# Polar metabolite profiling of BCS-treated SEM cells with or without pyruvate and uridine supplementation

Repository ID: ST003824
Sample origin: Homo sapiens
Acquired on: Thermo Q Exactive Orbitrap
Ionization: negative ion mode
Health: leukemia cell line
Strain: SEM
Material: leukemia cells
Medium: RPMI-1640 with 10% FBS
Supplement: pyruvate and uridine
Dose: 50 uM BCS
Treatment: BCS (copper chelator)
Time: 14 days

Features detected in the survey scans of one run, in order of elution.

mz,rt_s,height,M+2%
273.965,284,3.9e5,-
259.950,286,6.3e5,-
260.013,291,8.3e5,-
199.991,292,1.2e6,-
306.842,292,9.5e5,-
258.042,293,6.3e5,-
188.984,293,1.3e6,-
139.029,302,1.2e6,-
310.977,302,1.1e6,-
243.989,303,9.4e5,-
260.013,303,8.4e5,-
247.977,303,8.3e5,-
257.863,305,1.3e6,-
173.007,305,1.1e6,-
278.997,306,1.3e6,-
259.949,306,6.8e5,-
140.991,308,1.1e6,-
246.985,311,1.1e6,-
263.973,316,1.1e6,-
306.843,316,1.0e6,-
243.988,318,9.3e5,-
146.007,319,9.5e5,-
353.974,321,9.1e5,-
278.996,323,4.9e5,-
399.960,325,9.2e5,-
307.127,325,1.0e6,-
244.007,327,8.8e5,-
141.985,328,1.3e6,-
227.011,330,9.1e5,-
275.012,333,1.3e6,-
229.998,333,1.0e6,-
88.218,333,8.7e5,-
335.016,334,1.1e6,-
259.949,335,6.8e5,-
310.977,338,1.0e6,-
243.989,338,8.5e5,-
303.957,340,6.9e5,-
78.905,340,1.3e6,-
246.985,340,1.0e6,-
244.007,340,8.6e5,-
120.999,343,1.1e6,-
178.992,343,8.9e5,-
184.961,343,7.6e5,-
416.947,344,7.0e5,-
594.978,345,1.2e6,-
103.040,346,6.5e5,-
587.995,346,4.8e5,-
813.926,347,5.0e5,-
214.009,347,4.1e5,-
168.008,347,3.4e5,-
395.763,347,2.1e5,-
246.006,347,1.4e5,-
379.978,348,1.1e6,-
75.009,349,9.2e5,-
90.028,349,6.8e5,-
223.028,349,3.6e5,-
378.970,349,3.1e5,-
311.169,349,2.9e5,-
165.019,349,2.9e5,-
339.201,349,2.3e5,-
264.160,349,1.7e5,-
460.901,349,1.5e5,-
322.981,349,1.5e5,-
245.028,350,6.0e4,-
586.993,350,1.2e6,-
153.992,350,1.0e6,-
187.042,350,5.8e5,-
154.996,350,5.2e5,-
165.997,350,5.1e5,-
257.873,350,4.3e5,-
288.917,350,3.4e5,-
84.332,350,2.9e5,-
294.993,350,2.8e5,-
170.020,350,2.7e5,-
382.965,350,2.1e5,-
372.972,350,1.6e5,-
249.150,350,1.5e5,-
472.944,350,1.1e5,-
273.999,351,7.9e5,-
395.035,351,5.5e5,-
399.959,351,9.9e4,-
625.952,352,6.1e5,12
122.025,352,5.8e5,-
297.047,352,5.2e5,-
76.970,352,2.7e5,-
150.002,352,2.7e5,-
239.060,352,2.7e5,-
74.991,352,1.9e5,-
201.982,352,1.7e5,-
95.980,352,1.5e5,-
167.988,352,1.4e5,-
596.984,353,9.9e4,-
123.015,353,1.1e6,-
812.924,353,1.1e6,-
145.014,353,5.0e5,-
93.034,353,3.6e5,-
110.025,353,2.2e5,-
776.964,353,2.0e5,-
372.956,353,1.1e5,-
245.039,353,1.1e5,-
175.010,353,7.9e4,-
584.977,354,2.7e5,-
325.185,354,2.6e5,-
106.996,355,5.2e5,-
166.054,355,3.1e5,-
277.145,355,1.6e5,-
294.179,355,1.3e5,-
95.014,355,1.0e5,-
269.249,355,1.0e5,-
261.150,355,7.8e4,-
220.008,355,5.8e4,-
135.030,356,8.3e5,-
286.919,356,6.1e5,-
229.977,356,2.4e5,-
363.039,356,1.7e5,-
277.944,356,1.6e5,-
269.212,356,9.1e4,-
250.145,356,6.5e4,-
293.176,358,5.1e5,-
117.019,358,5.0e5,-
227.202,358,3.3e5,-
84.332,358,2.9e5,-
348.996,358,2.5e5,-
371.066,358,1.4e5,-
298.047,358,1.2e5,-
198.059,358,9.2e4,-
291.007,358,7.6e4,-
199.022,359,2.5e5,-
237.125,359,2.4e5,-
209.003,359,1.6e5,-
228.994,359,1.4e5,-
415.010,359,1.3e5,-
241.020,359,1.3e5,-
165.993,359,9.3e4,-
91.029,359,8.8e4,-
232.974,360,1.3e6,-
145.014,360,1.2e6,-
242.982,360,1.2e6,-
233.982,360,1.1e6,-
227.005,360,1.0e6,-
205.987,360,9.9e5,-
153.993,360,8.7e5,-
352.970,360,6.8e5,-
309.985,360,6.6e5,-
245.982,360,5.0e5,-
154.963,360,5.0e5,-
244.974,360,4.8e5,-
395.181,360,3.7e5,-
204.979,360,3.3e5,-
87.996,360,2.5e5,-
321.001,360,2.1e5,-
154.981,360,1.6e5,-
197.913,360,1.1e5,-
472.943,360,1.1e5,-
248.002,360,7.6e4,-
129.092,362,4.4e5,-
146.025,362,1.5e5,-
418.044,362,1.1e5,-
222.982,362,1.1e5,-
265.148,362,7.9e4,-
333.019,362,7.9e4,-
417.949,362,7.1e4,-
83.014,363,7.3e5,-
538.012,363,4.3e5,-
208.986,363,2.1e5,-
205.035,363,1.6e5,-
183.103,363,9.6e4,-
118.041,363,6.8e4,-
411.048,363,5.5e4,-
558.025,365,6.2e4,-
383.047,365,1.0e6,-
165.041,365,9.7e5,-
246.023,365,5.6e5,-
71.014,365,5.5e5,-
364.052,365,4.9e5,-
219.015,365,2.7e5,-
196.040,365,2.4e5,-
197.996,365,1.7e5,-
193.024,365,1.5e5,-
321.046,365,1.3e5,-
235.035,365,9.4e4,-
363.177,365,8.1e4,-
480.071,365,7.6e4,-
275.136,365,7.3e4,-
517.212,365,6.5e4,-
606.054,365,5.7e4,-
390.036,366,1.0e6,-
87.009,366,9.5e5,-
408.046,366,4.1e5,-
115.004,366,3.5e5,-
171.103,366,3.4e5,-
410.047,366,2.5e5,-
390.049,366,2.5e5,-
373.022,366,2.3e5,-
124.988,366,1.8e5,-
172.025,366,1.5e5,-
422.003,366,1.4e5,-
564.022,366,1.3e5,-
407.028,366,1.1e5,-
290.040,366,9.9e4,-
